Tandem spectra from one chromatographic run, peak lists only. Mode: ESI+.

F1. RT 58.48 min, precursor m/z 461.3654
85.1071   0.25
99.0743   0.30
113.1223   0.07
141.0631   0.60
148.9427   0.10
155.0660   0.55
289.0573   1.00
303.0591   0.83
307.1400   0.37
321.1510   0.31
387.2529   0.04
405.2390   0.05
416.3211   0.04
443.3566   0.21

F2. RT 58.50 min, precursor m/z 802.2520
183.9940   0.64
184.9823   0.08
237.0393   0.04
385.2751   0.07
418.3017   0.25
420.4242   0.04
660.5989   0.14
661.6504   0.18
677.6158   0.15
678.6011   0.17
679.5896   0.11
742.6300   0.08
743.5753   0.07
757.6240   0.07
758.5607   1.00
759.5684   0.80
783.8013   0.09
784.6503   0.13

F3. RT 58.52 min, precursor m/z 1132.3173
280.9981   0.20
354.9956   0.64
356.0056   0.52
371.1204   0.32
414.9420   0.19
429.1132   0.47
430.1224   0.30
489.0708   0.23
490.1480   0.21
563.0350   0.40
564.1622   0.45
637.0587   0.73
638.0812   0.84
712.0911   0.23
727.2469   0.23
728.1079   0.32
1097.5963   0.36
1098.2932   1.00

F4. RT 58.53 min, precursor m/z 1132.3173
598.8017   0.03
626.7288   0.03
659.8420   0.03
683.1639   0.03
837.7722   0.04
870.3590   0.03
877.0692   0.04
928.2099   0.03
968.6978   0.13
969.7031   1.00
970.7043   0.31

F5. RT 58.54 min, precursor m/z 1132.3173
281.0855   0.23
341.0419   0.22
355.0539   0.78
371.0527   0.18
429.0608   0.51
445.1721   0.17
489.0829   0.33
503.0542   0.18
563.0721   0.43
637.1072   1.00
653.2333   0.23
711.2664   0.28
727.1332   0.48
801.2091   0.21
859.2234   0.17
969.7166   0.20
970.8370   0.18
1097.1665   0.89

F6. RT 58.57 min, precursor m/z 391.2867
113.0950   0.37
148.9578   1.00
166.9678   0.19
260.9748   0.25
278.3107   0.05
279.1237   0.98
292.3368   0.06
293.3138   0.06
294.2975   0.15
373.2919   0.09

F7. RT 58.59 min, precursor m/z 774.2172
184.0309   0.15
207.0048   0.08
237.0557   1.00
311.0528   0.14
355.0287   0.16
371.0570   0.23
385.0612   0.07
429.0461   0.08
459.1107   0.06
503.0793   0.04
632.5938   0.06
633.5876   0.05
650.6402   0.05
731.5302   0.11

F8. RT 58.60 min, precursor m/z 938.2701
281.0915   0.56
282.1358   0.26
341.0767   0.37
355.1966   0.39
357.1678   0.28
371.0982   0.87
372.4216   0.43
373.1604   0.47
429.1622   0.17
430.2437   0.35
431.1741   0.91
445.1564   1.00
446.0874   0.22
447.0930   0.28
505.2814   0.16
523.2607   0.16
878.7006   0.34
920.8595   0.22

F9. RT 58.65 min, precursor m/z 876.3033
183.9918   0.20
266.9921   0.30
281.0098   0.16
340.9614   0.33
355.0532   0.76
371.0571   0.80
429.1346   0.26
445.0515   0.67
519.1246   0.22
577.2189   0.22
578.3527   0.29
799.6346   0.17
812.7382   0.18
815.6699   0.36
816.6979   0.77
817.5453   1.00
857.6556   0.69
858.7505   0.62

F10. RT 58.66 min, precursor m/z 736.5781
183.9951   1.00
184.9660   0.29
185.9605   0.12

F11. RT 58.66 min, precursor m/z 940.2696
267.0117   0.48
267.9306   0.50
282.1033   0.60
282.9523   0.66
341.1532   1.00
355.9916   0.69
357.0904   0.68
358.1416   0.59
373.0334   0.65
431.2031   0.48
445.1550   0.44
447.0907   0.52
523.1135   0.51
800.4575   0.41
819.4965   0.52
891.0763   0.68
912.2435   0.41
922.8162   0.77

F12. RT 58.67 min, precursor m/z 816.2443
184.0435   1.00
185.0233   0.23
186.0436   0.17
187.0262   0.03
629.8876   0.06
630.6948   0.18
631.5835   0.43
633.5831   0.04
674.5835   0.08
675.6229   0.19
756.6075   0.07
757.6420   0.69
771.7167   0.03
772.6798   0.12
773.6028   0.19
797.8413   0.21
798.8643   0.13
799.7966   0.03

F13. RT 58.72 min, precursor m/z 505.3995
221.1202   0.13
223.1385   0.12
281.0050   0.44
282.0642   0.23
283.0103   0.58
284.0588   0.11
343.0295   0.17
391.3505   0.10
405.2508   0.12
415.0911   0.16
417.1191   0.39
445.3929   0.11
447.3436   0.14
459.3849   0.16
460.3143   0.56
487.4240   1.00
488.3395   0.36
489.0779   0.39

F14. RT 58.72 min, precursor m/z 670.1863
149.0448   0.49
167.0554   0.10
221.0842   0.38
225.0429   0.38
239.0949   0.18
266.9989   0.08
281.0513   0.16
283.2633   0.10
284.2665   0.08
285.0097   0.42
299.0618   0.20
311.2944   0.09
312.2978   0.09
324.9866   0.10
341.0181   0.68
355.0699   0.27
359.0286   1.00
400.9849   0.15

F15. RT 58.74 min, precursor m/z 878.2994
355.1408   0.14
373.1054   0.15
415.1266   0.18
431.1465   0.20
579.3423   0.19
580.4698   0.21
742.6984   0.17
779.4402   0.17
791.6835   0.17
796.8881   0.40
800.7734   0.27
814.8590   0.20
817.6951   0.14
818.5568   1.00
819.6713   0.62
843.7240   0.16
859.7439   0.40
860.7456   0.68

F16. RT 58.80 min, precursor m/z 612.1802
149.0449   0.62
221.0844   0.57
223.0811   0.27
239.0951   0.30
264.2686   0.21
281.0516   0.29
283.0485   0.31
283.2631   0.31
285.0096   0.88
286.0100   0.35
287.0068   0.74
299.0621   0.37
301.0588   0.26
355.0697   0.58
356.0699   0.33
357.0677   1.00
402.9824   0.35
420.9936   0.20

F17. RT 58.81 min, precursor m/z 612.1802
221.0369   0.05
281.0070   0.04
283.1415   0.07
355.0393   0.57
356.0422   0.36
357.0501   1.00
371.0247   0.03
373.1477   0.07
576.6157   0.05
579.0872   0.08
594.5955   0.46
595.2577   0.08

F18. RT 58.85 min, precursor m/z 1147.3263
267.0385   0.04
281.1025   0.09
341.1232   0.10
342.1039   0.05
355.1233   0.26
356.1595   0.11
371.1353   0.05
429.0659   0.28
430.1190   0.22
445.2228   0.05
446.1954   0.04
503.2597   0.13
504.2294   0.09
576.9194   0.04
1096.2515   0.06
1110.4519   0.04
1111.6561   0.29
1112.3746   1.00

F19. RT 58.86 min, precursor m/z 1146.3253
267.0521   0.04
281.0948   0.09
324.9575   0.03
341.0473   0.12
355.0587   0.29
371.0946   0.08
429.1147   0.44
445.0691   0.08
503.1015   0.16
577.1385   0.06
1095.2273   0.05
1109.8413   0.04
1111.1631   1.00

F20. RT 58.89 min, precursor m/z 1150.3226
340.9986   0.04
342.1134   0.04
342.9787   0.04
355.1492   0.10
356.1763   0.12
357.1501   0.10
357.9927   0.04
373.1761   0.05
429.0752   0.14
430.1056   0.10
431.1805   0.14
432.1595   0.05
433.1344   0.06
447.1340   0.05
505.2047   0.04
1099.0148   0.06
1114.1534   0.19
1115.2659   1.00

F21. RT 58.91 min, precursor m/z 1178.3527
281.2430   0.39
282.2142   0.28
325.0460   0.32
341.1333   0.29
342.0434   0.34
355.1237   0.68
356.0336   0.42
357.0853   0.39
359.0053   0.39
429.1902   0.79
430.0739   0.75
431.0673   0.93
432.1007   0.28
433.1533   0.43
445.0432   0.47
505.1315   0.70
577.9541   0.28
1115.2721   1.00

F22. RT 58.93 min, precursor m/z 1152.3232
91.8675   0.43
128.0313   1.00
128.1418   0.72
166.1069   0.44
199.1160   0.40
231.1390   0.38
349.6597   0.43
457.1888   0.46
485.3893   0.43
616.2957   0.55
727.8548   0.43
837.0928   0.56
929.8431   0.44
984.9799   0.44

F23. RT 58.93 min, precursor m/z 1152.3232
283.0446   0.04
355.0580   0.05
356.0447   0.08
357.1145   0.13
358.1536   0.07
359.0790   0.07
429.1968   0.04
430.1524   0.09
431.2074   0.14
432.1939   0.11
433.1935   0.07
447.1793   0.04
505.0329   0.05
506.1477   0.08
507.1879   0.06
1100.5768   0.05
1116.4181   0.24
1117.2765   1.00

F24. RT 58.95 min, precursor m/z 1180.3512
343.0909   0.26
345.0635   0.32
355.1426   0.24
356.1791   0.33
357.0081   0.75
358.1719   0.34
359.3620   0.26
373.1445   0.24
375.9699   0.20
429.0576   0.37
430.1903   0.27
431.0716   1.00
432.1597   0.64
433.1451   0.26
447.1841   0.35
448.2652   0.31
507.1662   0.44
1117.3778   0.60

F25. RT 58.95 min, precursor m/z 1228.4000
301.0813   0.47
451.1163   0.24
479.2875   0.41
624.2238   0.93
642.5674   0.38
742.8629   0.30
747.7661   0.48
768.6874   0.35
784.8706   1.00
836.6149   0.35
953.5530   0.24
1047.2825   0.42
1097.0496   0.90
1116.8911   0.32
1140.3528   0.52
1141.2025   0.47
1150.1357   0.34
1166.1462   0.29

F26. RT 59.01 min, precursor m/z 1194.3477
341.0273   0.26
356.8055   0.35
415.0123   0.19
420.3290   0.17
429.1806   0.26
572.6154   0.20
756.6355   0.24
768.9263   0.34
785.0933   0.39
972.0425   0.35
1046.2433   0.23
1099.1577   0.18
1134.3041   0.34
1159.1912   0.18
1176.2308   0.50
1177.2773   1.00
1178.3271   0.75
1179.2716   0.18

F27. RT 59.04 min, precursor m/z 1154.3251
96.0449   0.19
127.8861   0.26
128.1425   1.00
132.8788   0.22
188.7754   0.18
189.0627   0.21
197.8570   0.20
211.0932   0.19
277.2903   0.19
290.9470   0.25
294.2952   0.29
310.9330   0.19
356.2126   0.24
432.3099   0.21
559.3339   0.22
560.9534   0.23
1105.5626   0.22
1139.2286   0.28

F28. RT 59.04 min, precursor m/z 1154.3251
1118.5154   0.01
1119.3416   0.04
1154.3395   1.00

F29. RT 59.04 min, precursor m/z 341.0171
91.0575   0.02
324.9868   0.65
341.0179   1.00

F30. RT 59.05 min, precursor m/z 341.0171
281.0928   0.04
323.3112   0.06
325.0036   1.00
326.1916   0.05

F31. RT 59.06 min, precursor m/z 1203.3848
327.0076   0.32
429.1097   0.28
503.1913   0.36
570.4261   0.46
710.5339   0.25
785.7627   0.29
831.3230   1.00
860.8138   0.56
1129.9681   0.18
1144.2653   0.65
1159.5601   0.71
1186.0023   0.77
1189.5894   0.36

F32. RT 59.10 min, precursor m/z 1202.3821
371.2018   0.33
506.2225   0.42
550.3857   0.32
561.5328   0.36
591.4010   0.31
693.9175   0.39
750.9769   0.41
774.7574   0.34
784.8806   0.57
860.7227   0.34
884.5699   0.42
905.8212   0.40
917.4917   0.32
1122.2345   0.37
1140.5765   0.35
1167.5826   0.31
1174.3330   0.53
1185.2322   1.00

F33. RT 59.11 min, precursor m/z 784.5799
309.2540   0.04
601.5330   0.15
724.9523   0.16
725.5609   1.00
726.4053   0.04

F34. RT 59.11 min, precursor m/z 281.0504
125.1242   0.04
135.1207   0.04
169.1961   0.04
207.1383   0.07
221.1569   0.06
225.2650   0.03
239.1288   0.06
245.2948   0.15
246.0539   0.05
263.2902   1.00
264.3168   0.04

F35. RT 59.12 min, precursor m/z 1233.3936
604.5541   0.13
616.4174   0.23
742.9047   0.16
811.7368   0.10
819.8053   0.41
827.6958   0.16
936.3884   0.39
1216.2750   1.00

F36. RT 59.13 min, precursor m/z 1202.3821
281.1233   0.65
760.5641   0.33
783.0040   0.43
785.5178   0.54
810.7748   0.53
828.1326   0.37
834.7303   0.48
860.8907   0.68
861.8384   0.37
971.0903   0.37
1000.2515   0.41
1111.0483   0.51
1127.8396   0.48
1142.9948   0.88
1144.7023   1.00
1171.0620   0.35
1184.1908   0.95
1193.1378   0.47

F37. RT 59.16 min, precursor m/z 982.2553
250.9638   0.06
267.0350   0.22
280.9743   0.46
283.1426   0.05
297.0704   0.05
325.0009   0.06
325.8373   0.05
340.9859   0.41
355.0359   0.96
356.1336   0.05
371.1118   0.97
429.1180   0.44
445.0710   1.00
445.9025   0.08
503.1727   0.15
505.2047   0.07
519.2714   0.14
594.9722   0.04

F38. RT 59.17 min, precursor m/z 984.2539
267.0450   0.37
281.0450   0.66
282.0632   0.39
341.0090   0.42
343.0241   0.24
355.1622   0.93
356.1785   0.50
357.1122   0.60
371.0837   1.00
372.0880   0.57
373.1633   0.45
429.1187   0.43
430.1091   0.39
431.1594   0.35
445.1294   0.81
446.1515   0.45
447.1922   0.46
519.2719   0.19

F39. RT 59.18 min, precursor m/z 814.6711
183.9880   1.00
185.0249   0.21
185.9916   0.10
629.5985   0.09
673.6818   0.07
754.6022   0.08
755.5715   0.07
756.6101   0.03
771.5468   0.10
795.7871   0.04
796.7333   0.12

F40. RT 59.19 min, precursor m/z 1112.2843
302.3292   0.20
415.3009   0.21
417.0746   0.30
460.6688   0.24
532.9136   0.20
603.7746   0.18
605.4466   0.21
729.6726   0.20
798.3218   0.19
803.5350   0.19
845.1683   0.21
918.3820   0.23
933.2047   0.21
983.7269   0.25
1076.2568   0.26
1077.1088   0.67
1094.1331   1.00
1094.9403   0.79

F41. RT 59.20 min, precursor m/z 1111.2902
499.2089   0.35
514.2415   0.14
660.6825   0.14
700.2836   0.25
772.1798   0.13
784.6086   0.24
804.8220   0.13
948.7780   0.14
958.0389   0.15
993.3020   0.17
1012.7959   0.21
1026.6166   0.13
1029.7958   0.17
1037.8226   0.23
1051.1372   0.13
1092.9675   1.00
1094.0581   0.21
1111.3059   0.70

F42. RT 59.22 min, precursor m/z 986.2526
266.9686   0.28
281.1107   0.35
282.1198   0.37
283.0833   0.45
341.0812   0.37
355.1360   0.34
357.0704   0.65
371.2335   0.54
373.1504   0.46
375.1817   0.25
431.0870   0.53
445.3075   0.26
446.1803   0.46
447.1139   1.00
448.0617   0.26
449.1163   0.43
810.5115   0.25
967.9744   0.25

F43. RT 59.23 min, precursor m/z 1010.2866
280.9508   0.17
355.1371   0.20
371.1509   0.09
428.9376   0.16
445.2460   0.11
491.1263   0.06
781.2140   0.06
800.7896   0.06
802.3457   0.10
811.5924   0.06
844.5924   0.06
899.6296   0.09
951.7670   0.07
955.5195   1.00
956.1472   0.09
975.0870   0.11
993.0353   0.20
993.7887   0.28

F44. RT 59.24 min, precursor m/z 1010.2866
281.0959   0.44
341.0690   0.25
355.0833   1.00
371.1954   0.46
429.0819   0.35
445.0479   0.37
503.2411   0.35
519.3348   0.30
639.1783   0.37
713.0581   0.23
727.5004   0.29
803.1156   0.49
810.6416   0.22
933.7733   0.26
934.6283   0.29
950.7703   0.48
992.4709   0.74
993.1384   0.27

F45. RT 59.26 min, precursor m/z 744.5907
184.0130   0.71
504.3906   0.05
603.5896   1.00
684.5649   0.15
685.5522   0.19
726.8176   0.03

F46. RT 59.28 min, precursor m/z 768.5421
184.0270   0.03
627.5980   1.00
628.3210   0.04
709.5491   0.74
710.2524   0.03
725.5551   0.16

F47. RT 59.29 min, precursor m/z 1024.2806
371.8705   0.14
429.1817   0.13
492.9417   0.13
604.8597   0.12
623.0217   0.13
743.6616   0.29
785.5911   0.14
824.7975   0.15
850.8145   0.19
906.6007   0.18
922.4050   0.13
938.2936   0.16
965.7552   0.20
979.9921   0.20
981.0847   0.22
993.8036   0.13
1007.0638   0.78
1007.9268   1.00

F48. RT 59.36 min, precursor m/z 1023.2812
337.1996   0.22
656.1273   0.23
802.3770   0.22
805.8019   0.24
808.0471   0.21
834.8831   0.23
860.7279   0.34
861.7567   0.49
881.4365   0.48
927.7356   0.30
962.6608   0.26
963.5686   0.24
964.7134   0.27
987.8536   0.31
1005.1886   1.00
1005.9069   0.74
1006.7024   0.27
1014.8309   0.25

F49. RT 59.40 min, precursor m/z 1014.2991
281.1194   0.21
340.9813   0.31
355.0844   0.40
357.0919   0.29
429.2196   0.56
430.1464   0.49
431.1262   0.35
445.0967   0.20
503.1204   0.70
504.0875   0.39
505.1371   0.66
810.6750   0.38
957.7347   0.22
964.3878   0.25
965.2760   1.00
978.0833   0.17
979.3281   0.41
996.8123   0.20

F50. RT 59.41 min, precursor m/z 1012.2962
281.0288   0.32
341.0613   0.19
342.1083   0.13
355.0963   0.25
356.1484   0.14
371.1408   0.15
429.0977   0.77
430.1200   0.63
446.1407   0.10
503.0386   0.44
504.1736   0.33
956.6567   0.27
957.5437   0.33
962.4993   0.17
963.6025   0.50
964.3287   1.00
978.4467   0.49
995.0674   0.19

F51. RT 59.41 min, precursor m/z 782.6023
93.0700   0.04
95.0857   0.05
121.1012   0.04
124.9998   0.03
146.9818   0.24
184.0732   1.00
264.2686   0.14
294.3154   0.05
295.3188   0.06
389.3052   0.14
390.3087   0.27
391.3119   0.18
392.2923   0.04
393.2957   0.06
577.5181   0.08
598.5515   0.04
599.5582   0.19
723.5601   0.04

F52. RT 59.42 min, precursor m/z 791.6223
124.9998   0.03
184.0731   1.00
185.0768   0.30
186.0775   0.20
650.5175   0.03

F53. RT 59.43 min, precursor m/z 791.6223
184.0459   1.00
185.0016   0.40
186.0381   0.20
649.5770   0.03
650.5806   0.15
732.6172   0.05
747.5868   0.06
748.5476   0.20

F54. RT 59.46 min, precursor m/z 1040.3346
237.2852   0.05
267.0604   0.05
281.0047   0.38
295.1895   0.06
341.0154   0.31
354.3701   0.05
355.1234   0.41
371.0131   0.11
415.0782   0.08
429.0822   1.00
429.8784   0.05
445.1497   0.22
503.1424   0.88
519.2202   0.06
755.4890   0.05
961.8337   0.06
963.1763   0.31
977.3578   0.16

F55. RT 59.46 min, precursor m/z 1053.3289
340.9587   0.28
379.2450   0.24
426.2973   0.20
474.9406   0.28
476.3363   0.37
490.0008   0.41
506.1878   0.17
698.1618   0.18
713.8774   1.00
784.8044   0.20
786.1907   0.56
796.5741   0.24
811.6727   0.42
866.7175   0.17
869.6982   0.26
888.2183   0.41
951.5499   0.47
1035.2533   0.43

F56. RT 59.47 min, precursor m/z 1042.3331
281.1343   0.35
283.0571   0.23
341.0545   0.39
355.0535   0.72
356.0863   0.41
357.1462   0.27
371.1963   0.24
372.2788   0.33
429.1826   1.00
430.1578   0.76
431.1747   0.82
445.2208   0.37
446.0567   0.24
503.1795   0.40
504.1761   0.61
505.1129   0.71
965.2231   0.96
979.2845   0.49

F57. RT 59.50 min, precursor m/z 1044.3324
281.0968   0.42
282.0349   0.27
282.9880   0.52
343.0643   0.28
357.0664   0.61
371.1097   0.31
429.1844   0.48
430.1445   0.45
431.1769   0.90
432.2798   1.00
433.2148   0.43
447.3259   0.33
503.2076   0.23
505.1517   0.30
506.2519   0.40
507.0761   0.27
967.2467   0.98
981.4103   0.58

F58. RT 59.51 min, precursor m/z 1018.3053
969.2646   0.01
1018.3092   1.00

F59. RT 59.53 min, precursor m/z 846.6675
184.0631   0.37
562.2092   0.16
639.3302   0.13
640.3846   0.34
641.3344   0.19
661.7119   1.00
663.6382   0.17
667.2502   0.11
705.5427   0.88
723.4982   0.10
786.7024   0.21
787.6104   0.84
788.6483   0.23
790.4045   0.19
791.3623   0.11
803.6814   0.22
828.7344   0.46
829.7859   0.12

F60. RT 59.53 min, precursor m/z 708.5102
184.0732   0.13
185.0771   0.03
439.2031   0.21
495.2659   1.00
551.3279   0.40
607.3906   0.08

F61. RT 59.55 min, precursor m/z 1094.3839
403.2877   0.22
535.2440   0.50
607.4178   0.21
611.1045   0.22
684.0043   0.39
698.0945   0.20
714.1603   0.27
731.2770   0.21
755.8566   0.25
770.8492   0.37
833.7278   0.21
844.6932   0.22
909.9373   0.28
996.0681   0.20
1061.1619   0.20
1064.2113   0.27
1076.9230   0.90
1077.8558   1.00

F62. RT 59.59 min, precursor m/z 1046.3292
283.0415   0.25
344.0923   0.27
355.1607   0.39
371.1035   0.24
372.3090   0.39
417.1107   0.24
431.1882   1.00
432.0576   0.40
433.0402   0.76
451.2743   0.21
505.1048   0.59
506.1402   0.58
508.0968   0.32
792.6071   0.26
969.0618   0.91
982.6008   0.21
983.3273   0.49
984.7152   0.27

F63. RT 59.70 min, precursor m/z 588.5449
262.2101   0.58
280.2735   0.05
283.2798   0.03
313.3277   0.22
314.2473   0.33
315.2534   0.25
326.3782   0.05
551.5947   0.04
553.6435   0.65
558.5837   0.14
570.6219   1.00
571.5263   0.43

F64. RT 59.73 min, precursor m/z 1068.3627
401.1437   0.20
457.4090   0.31
620.9095   0.24
715.2091   0.65
777.1494   0.21
784.8182   0.32
787.1537   0.30
810.6136   0.59
811.8566   0.30
861.2000   0.20
903.2021   0.36
907.0222   0.22
1011.7626   0.23
1012.8828   0.40
1023.3036   0.31
1032.1031   0.52
1050.1550   0.84
1051.1705   1.00

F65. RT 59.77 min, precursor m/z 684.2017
149.0451   0.32
167.0556   0.06
207.0325   0.03
221.0847   0.40
223.0638   0.06
225.0432   0.32
239.0952   0.19
266.9995   0.04
281.0518   0.14
285.0102   0.23
299.0623   0.17
341.0186   0.71
355.0706   0.62
359.0291   1.00
400.9855   0.13
418.9962   0.07
429.0895   0.37
475.0042   0.07

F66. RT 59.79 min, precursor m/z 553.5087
123.0836   0.06
124.0568   0.03
125.1042   0.02
137.0777   0.06
138.0582   0.02
151.1088   0.02
152.1013   0.02
165.0984   0.03
166.1395   0.02
221.1958   0.04
222.2328   0.05
239.2124   0.46
240.2383   0.45
241.2218   0.07
553.5137   1.00

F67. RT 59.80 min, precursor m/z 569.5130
173.1379   0.08
201.1441   0.11
211.2000   0.10
267.2336   0.24
285.2100   0.73
488.4491   0.12
493.3541   0.08
506.5528   0.13
509.5789   0.15
513.3328   0.09
523.7662   0.08
524.5431   0.30
527.0370   0.18
533.4457   0.12
551.4830   0.99
552.5018   0.33
553.3087   0.10
569.5087   1.00

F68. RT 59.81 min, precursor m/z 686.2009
149.0448   0.35
221.0840   0.50
225.0429   0.34
239.0945   0.25
285.0097   0.14
299.0617   0.16
341.0177   0.52
342.0181   0.30
343.0157   0.55
355.0695   0.64
356.0702   0.36
357.0674   0.71
359.0281   0.73
360.0288   0.42
361.0258   0.78
429.0881   0.48
430.0889   0.33
431.0866   1.00

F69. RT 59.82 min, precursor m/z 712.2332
118.0499   0.03
129.8237   0.03
149.0443   0.04
251.1265   0.03
266.2837   1.00
281.0501   0.06
291.3451   0.04
294.3149   0.30
299.0622   0.07
359.0290   0.06
435.9562   0.03
496.2397   0.04
503.6891   0.03
569.3312   0.04
570.3087   0.04
603.6255   0.04
683.8840   0.03

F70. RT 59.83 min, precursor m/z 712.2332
266.2642   0.86
281.0341   0.13
292.3494   0.04
294.3545   0.19
297.1120   0.09
355.0749   0.10
371.3202   0.08
429.0798   0.55
453.4305   0.04
503.2500   0.15
583.5438   0.05
588.8954   0.07
593.1251   1.00
613.5427   0.06
667.5007   0.23
669.5594   0.06
694.7285   0.17
695.3969   0.24

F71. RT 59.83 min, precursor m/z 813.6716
184.0047   1.00
185.0173   0.15
186.0191   0.03
628.5913   0.13
629.6292   0.05
752.5863   0.05
753.5887   0.37
754.5692   0.20
794.7023   0.04
795.7137   0.16

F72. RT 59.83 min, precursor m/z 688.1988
149.0449   0.35
221.0840   0.36
223.0805   0.29
343.0154   0.68
344.0157   0.29
345.0134   0.25
355.0698   0.29
356.0703   0.32
357.0674   0.89
358.0679   0.38
359.0610   0.38
360.0293   0.37
361.0261   1.00
362.0260   0.45
363.0241   0.43
431.0869   0.80
432.0867   0.46
433.0850   0.65

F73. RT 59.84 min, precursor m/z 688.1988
341.0243   0.06
342.0616   0.06
343.0160   0.17
344.0896   0.07
345.0106   0.07
355.0532   0.07
356.0846   0.08
357.0468   0.20
358.0534   0.10
359.1605   0.09
429.1181   0.15
430.1169   0.28
431.1091   1.00
432.0870   0.63
433.0584   0.83
447.2009   0.04
670.9581   0.05

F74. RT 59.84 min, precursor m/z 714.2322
266.3359   0.31
297.0545   0.11
355.1445   0.23
371.2731   0.10
399.1998   0.13
429.1888   0.38
430.1288   0.24
431.1761   0.40
590.5562   0.14
594.3468   0.24
595.2481   1.00
615.6058   0.10
655.6270   0.24
669.3612   0.11
695.5247   0.28
696.6230   0.24
697.2925   0.30
698.3635   0.10

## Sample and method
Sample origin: Mus musculus
Acquired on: LTQ Orbitrap Velos Pro
Sample: method: lipidomics LC-MS/MS positive mode, LTQ Orbitrap Velos Pro; time: 2 days; material: lung
Title: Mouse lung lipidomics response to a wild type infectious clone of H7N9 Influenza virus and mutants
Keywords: omics, lipidomics, H7N9
Accession: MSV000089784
